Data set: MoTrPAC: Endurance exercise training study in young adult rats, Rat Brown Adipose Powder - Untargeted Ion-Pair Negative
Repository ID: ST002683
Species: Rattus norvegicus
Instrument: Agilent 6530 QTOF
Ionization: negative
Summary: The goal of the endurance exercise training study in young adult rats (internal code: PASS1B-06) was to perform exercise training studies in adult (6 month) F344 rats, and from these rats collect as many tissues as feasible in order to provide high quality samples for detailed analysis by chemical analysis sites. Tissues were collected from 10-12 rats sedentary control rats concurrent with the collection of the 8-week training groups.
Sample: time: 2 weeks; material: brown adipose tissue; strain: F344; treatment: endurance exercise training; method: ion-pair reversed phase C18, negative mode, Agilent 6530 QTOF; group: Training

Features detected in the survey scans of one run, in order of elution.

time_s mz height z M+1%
427 276.941 6.0e3 - -
427 236.972 5.8e3 - -
427 132.924 5.7e3 - -
427 305.023 5.6e3 - -
427 516.958 4.4e3 - -
427 426.024 4.3e3 - -
427 434.951 4.3e3 - -
427 587.003 3.7e3 - -
427 143.992 3.7e3 - -
427 416.981 3.6e3 - -
427 522.966 3.6e3 - -
427 474.967 3.5e3 - -
427 99.926 3.4e3 - -
427 347.013 3.2e3 - -
427 598.957 2.7e3 - -
427 469.031 2.6e3 - -
427 176.988 2.6e3 - -
427 368.155 2.5e3 - -
427 540.973 2.5e3 - -
427 736.148 2.2e3 - -
427 534.922 2.0e3 - -
427 446.967 2.0e3 - -
428 714.166 7.6e3 1 29
428 580.989 3.4e3 - -
428 482.981 2.9e3 - -
428 243.028 2.8e3 - -
428 425.972 2.7e3 - -
428 117.929 2.2e3 - -
428 490.988 2.1e3 - -
428 545.016 2.1e3 - -
428 476.956 2.1e3 - -
428 394.960 2.0e3 - -
429 119.947 4.8e3 - -
429 1108.121 3.7e3 - -
430 1086.138 4.6e3 - -
430 774.097 4.6e3 1 42
430 578.026 3.8e3 - -
430 969.185 3.8e3 - -
430 726.039 3.6e3 - -
430 722.059 3.6e3 - -
430 856.099 3.1e3 - -
430 778.044 2.8e3 - -
430 906.135 2.7e3 - -
430 699.081 2.5e3 - -
430 1065.628 2.4e3 - -
430 842.074 2.3e3 - -
431 1012.631 8.3e3 - -
431 892.121 5.1e3 1 48
431 319.043 4.2e3 - -
431 700.076 3.5e3 - -
431 468.130 3.1e3 - -
431 673.596 2.8e3 2 47
431 963.152 2.3e3 - -
432 60.267 2.9e3 - -
432 960.594 2.5e3 1 48
432 60.214 2.2e3 - -
432 681.578 2.1e3 - -
433 356.059 4.7e3 - -
433 408.012 3.4e3 - -
433 99.117 2.6e3 - -
434 982.152 4.6e3 1 53
435 698.079 9.9e3 - -
435 576.030 9.0e3 1 21
435 763.033 8.3e3 1 36
435 612.571 6.5e3 2 46
435 1013.633 4.0e3 - -
435 603.049 3.7e3 - -
435 711.089 2.2e3 - -
436 1015.639 8.2e3 2 89
436 1013.133 7.9e3 1 22
436 638.024 6.9e3 1 29
436 954.615 6.2e3 2 88
436 673.093 5.2e3 - -
436 1064.628 5.2e3 2 88
436 1023.621 4.7e3 1 27
436 793.171 3.9e3 1 32
436 820.091 3.8e3 - -
436 559.029 3.3e3 - -
436 962.598 2.7e3 2 88
436 1024.121 2.7e3 - -
436 730.088 2.7e3 - -
436 655.996 2.6e3 - -
436 718.021 2.5e3 - -
436 922.131 2.5e3 - -
436 798.030 2.1e3 - -
436 965.605 2.0e3 - -
437 782.061 9.3e3 1 25
437 726.042 4.6e3 - -
437 802.029 4.4e3 1 41
437 842.072 3.0e3 - -
437 804.045 2.9e3 - -
437 766.086 2.6e3 - -
437 800.026 2.3e3 - -
437 1076.117 2.1e3 - -
437 1035.114 2.1e3 - -
437 880.032 2.0e3 1 53
438 119.948 4.0e3 - -
438 692.113 3.1e3 - -
440 426.029 6.4e3 - -
440 143.992 5.6e3 - -
440 385.040 3.4e3 - -
440 437.985 2.3e3 - -
440 1127.091 2.2e3 - -
441 407.023 8.8e3 1 20
441 645.096 7.0e3 1 31
441 219.979 5.7e3 - -
441 301.980 3.0e3 - -
441 429.009 2.7e3 - -
441 237.951 2.3e3 - -
441 222.953 2.2e3 - -
441 1029.115 2.0e3 - -
441 523.997 2.0e3 - -
442 404.048 8.9e3 1 18
442 344.027 5.2e3 - -
442 421.970 5.0e3 - -
442 502.016 3.6e3 - -
442 420.016 3.4e3 - -
442 667.078 2.5e3 - -
443 176.989 3.3e3 - -
443 259.022 3.1e3 - -
443 508.032 2.8e3 - -
443 383.984 2.8e3 - -
443 442.004 2.7e3 - -
443 319.956 2.1e3 - -
444 507.978 2.3e3 - -
444 300.010 2.2e3 - -
444 215.922 2.0e3 - -
445 387.027 6.6e3 1 20
445 587.003 5.2e3 1 20
445 516.955 4.7e3 - -
445 358.947 4.5e3 - -
445 276.942 4.3e3 - -
445 522.971 3.9e3 - -
445 99.926 3.8e3 - -
445 425.973 2.9e3 - -
445 334.979 2.4e3 - -
445 464.989 2.1e3 - -
446 340.996 8.7e3 - -
446 398.982 6.9e3 - -
446 480.986 6.0e3 1 32
446 622.975 2.6e3 - -
446 520.990 2.1e3 - -
446 258.993 2.1e3 - -
446 438.990 2.1e3 - -
447 505.001 9.2e3 1 19
447 440.965 4.4e3 - -
447 580.987 3.7e3 - -
447 392.966 3.3e3 - -
447 598.959 2.9e3 1 40
447 540.970 2.7e3 - -
447 604.972 2.6e3 - -
447 173.013 2.3e3 - -
447 476.966 2.0e3 - -
448 171.987 3.7e3 - -
448 282.958 3.3e3 - -
448 556.970 3.2e3 - -
448 518.954 2.6e3 - -
448 169.012 2.2e3 - -
450 113.022 4.9e3 - -
450 466.990 3.4e3 - -
450 349.012 3.3e3 - -
450 384.985 2.7e3 - -
450 115.997 2.7e3 - -
450 524.976 2.2e3 - -
451 103.004 8.9e3 - -
451 187.981 7.4e3 - -
451 189.008 5.9e3 - -
451 425.000 4.6e3 - -
451 342.996 4.4e3 - -
451 474.969 4.2e3 - -
451 85.027 3.3e3 - -
451 185.006 3.2e3 - -
451 442.974 2.8e3 - -
451 360.970 2.6e3 - -
451 534.975 2.5e3 - -
451 157.012 2.5e3 - -
451 486.968 2.4e3 - -
451 601.106 2.1e3 - -
451 1024.007 2.0e3 - -
451 119.036 2.0e3 - -
452 481.001 8.7e3 - -
452 437.005 4.5e3 - -
452 464.999 4.3e3 - -
452 439.982 3.7e3 - -
452 606.987 3.3e3 - -
452 600.967 3.0e3 - -
452 160.962 2.6e3 - -
452 288.984 2.4e3 - -
452 206.980 2.0e3 - -
453 459.030 6.6e3 - -
453 87.009 6.3e3 - -
453 339.008 4.8e3 - -
453 458.986 3.4e3 - -
453 507.002 3.1e3 - -
453 452.985 2.8e3 - -
453 413.081 2.7e3 - -
453 236.948 2.7e3 - -
453 326.997 2.6e3 - -
453 476.103 2.3e3 - -
454 311.015 6.4e3 - -
454 320.092 4.5e3 - -
454 393.016 3.7e3 - -
454 432.112 3.1e3 - -
454 580.131 2.6e3 - -
454 435.081 2.4e3 - -
454 244.998 2.4e3 - -
454 542.978 2.0e3 - -
455 313.990 4.9e3 - -
455 415.000 4.1e3 - -
455 572.989 3.3e3 1 49
455 332.997 3.2e3 - -
455 348.971 2.2e3 - -
456 490.989 4.3e3 - -
456 408.986 3.7e3 - -
457 540.969 2.4e3 - -
457 254.965 2.0e3 - -
458 456.995 4.4e3 - -
458 292.991 3.1e3 - -
458 539.000 2.9e3 - -
458 556.969 2.7e3 - -
458 199.023 2.4e3 - -
458 382.013 2.3e3 - -
459 132.924 7.0e3 - -
459 374.992 6.4e3 - -
459 115.921 4.5e3 - -
459 454.174 4.2e3 - -
459 378.187 3.1e3 - -
459 425.973 2.9e3 - -
459 426.023 2.3e3 - -
460 296.185 5.2e3 - -
460 316.980 5.0e3 - -
460 580.986 4.6e3 1 28
460 587.003 4.2e3 - -
460 545.013 2.6e3 - -
460 628.993 2.1e3 - -
461 498.984 6.9e3 - -
461 480.986 6.7e3 - -
461 372.171 5.1e3 - -
461 469.028 4.1e3 - -
461 434.951 2.9e3 1 37
461 334.979 2.5e3 - -
461 546.989 2.5e3 - -
461 442.970 2.1e3 - -
462 505.000 9.5e3 1 23
462 463.012 9.0e3 1 21
462 378.099 7.9e3 1 22
462 306.048 4.9e3 - -
462 440.964 4.9e3 - -
462 131.945 3.2e3 - -
462 511.017 3.0e3 - -
462 382.989 2.7e3 - -
462 301.981 2.5e3 - -
462 117.929 2.3e3 - -
462 438.985 2.3e3 - -
462 103.040 2.2e3 - -
463 387.026 8.4e3 1 14
463 483.000 5.1e3 - -
463 416.980 5.0e3 - -
463 522.968 4.6e3 - -
463 409.993 4.5e3 - -
463 358.949 4.1e3 - -
463 306.074 3.5e3 - -
463 383.985 2.7e3 - -
463 402.964 2.5e3 - -
463 258.992 2.5e3 - -
463 464.988 2.4e3 - -
463 524.983 2.4e3 - -
463 400.080 2.2e3 - -
463 518.952 2.2e3 - -
463 522.231 2.2e3 - -
463 669.003 2.1e3 - -
464 340.995 9.8e3 - -
464 407.019 7.1e3 1 21
464 489.021 4.9e3 1 28
464 100.934 4.3e3 - -
464 673.019 4.0e3 - -
464 651.036 3.8e3 - -
464 511.227 3.8e3 1 38
464 400.981 3.8e3 - -
464 629.054 3.7e3 - -
464 390.144 3.6e3 - -
464 347.011 3.3e3 - -
464 494.200 3.1e3 - -
464 223.020 3.0e3 - -
464 565.003 3.0e3 - -
464 571.025 2.9e3 - -
464 507.977 2.5e3 - -
464 562.984 2.4e3 - -
464 501.962 2.4e3 - -
464 446.964 2.2e3 - -
464 472.147 2.1e3 - -
464 1051.947 2.1e3 - -
465 219.978 4.5e3 - -
465 622.976 3.0e3 - -
465 418.094 2.9e3 - -
465 343.969 2.5e3 - -
465 465.987 2.4e3 - -
465 604.969 2.4e3 - -
465 438.993 2.3e3 - -
465 299.160 2.2e3 - -
465 520.990 2.2e3 - -
465 188.018 2.1e3 - -
466 143.992 6.8e3 - -
466 363.008 4.0e3 - -
467 259.022 6.3e3 - -
467 343.999 2.9e3 - -
468 282.958 4.5e3 - -
468 512.968 2.4e3 - -
469 253.969 3.7e3 - -
469 392.972 2.1e3 - -
470 168.991 6.0e3 - -
470 360.971 4.7e3 - -
470 200.955 3.3e3 - -
470 338.990 3.3e3 - -
470 445.949 2.4e3 - -
471 96.970 7.1e3 - -
472 161.914 2.5e3 - -
472 268.917 2.5e3 - -
472 82.955 2.1e3 - -
473 515.009 1.1e4 1 18
473 861.026 5.3e3 1 34
473 511.038 4.7e3 - -
473 583.060 4.4e3 1 20
473 481.018 3.8e3 - -
473 78.960 3.7e3 - -
473 505.976 3.4e3 - -
473 442.985 3.2e3 - -
473 524.983 2.9e3 - -
473 599.986 2.2e3 - -
474 839.041 1.1e4 1 23
474 386.025 9.1e3 - -
474 429.989 7.4e3 - -
474 503.000 5.9e3 1 19
474 438.971 4.2e3 - -
474 449.058 3.9e3 - -
474 1163.082 3.9e3 - -
474 1185.059 3.4e3 - -
474 691.029 3.2e3 1 31
474 1031.028 2.9e3 1 51
474 769.989 2.6e3 - -
474 553.048 2.4e3 - -
474 440.968 2.4e3 - -
474 946.007 2.3e3 - -
474 211.001 2.1e3 - -
474 520.975 2.0e3 - -
475 423.971 8.7e3 - -
475 427.014 8.2e3 1 17
475 486.967 6.0e3 1 19
475 1009.048 5.0e3 1 42
475 748.007 4.9e3 1 36
475 280.023 3.7e3 - -
475 1100.044 3.6e3 1 44
475 302.004 3.3e3 - -
475 1094.024 2.9e3 - -
475 745.032 2.8e3 - -
475 483.992 2.6e3 1 23
475 509.017 2.6e3 - -
475 789.003 2.3e3 - -
475 527.958 2.1e3 - -
476 492.984 7.3e3 1 16
476 767.022 3.2e3 - -
476 832.987 2.9e3 - -
477 508.952 2.0e3 - -
480 982.922 1.1e4 1 26
480 780.120 8.7e3 1 32
480 1019.052 3.6e3 1 57
481 979.947 5.9e3 1 34
481 1034.061 3.9e3 1 37
481 1056.039 2.5e3 1 48
481 516.958 2.4e3 - -
481 376.092 2.4e3 - -
481 434.041 2.3e3 - -
482 1065.041 6.9e3 - -
482 816.998 6.9e3 - -
482 368.996 6.5e3 1 22
482 516.998 3.5e3 - -
482 1087.019 3.3e3 - -
482 801.989 3.2e3 - -
482 78.954 3.0e3 - -
482 447.950 2.9e3 - -
482 531.969 2.9e3 - -
482 1133.033 2.1e3 1 88
483 384.005 9.6e3 - -
483 1117.040 8.1e3 - -
483 1102.029 7.2e3 1 60
483 832.007 5.7e3 - -
483 446.934 5.7e3 - -
483 748.035 5.6e3 1 28
483 810.981 5.2e3 - -
483 444.982 5.1e3 - -
483 1132.047 4.3e3 - -
483 459.988 3.5e3 - -
483 370.043 2.7e3 - -
483 754.006 2.5e3 - -
483 447.989 2.3e3 - -
483 795.974 2.3e3 - -
483 453.967 2.2e3 - -
486 532.007 2.6e3 - -
486 525.989 2.5e3 - -
487 766.160 4.4e3 1 40
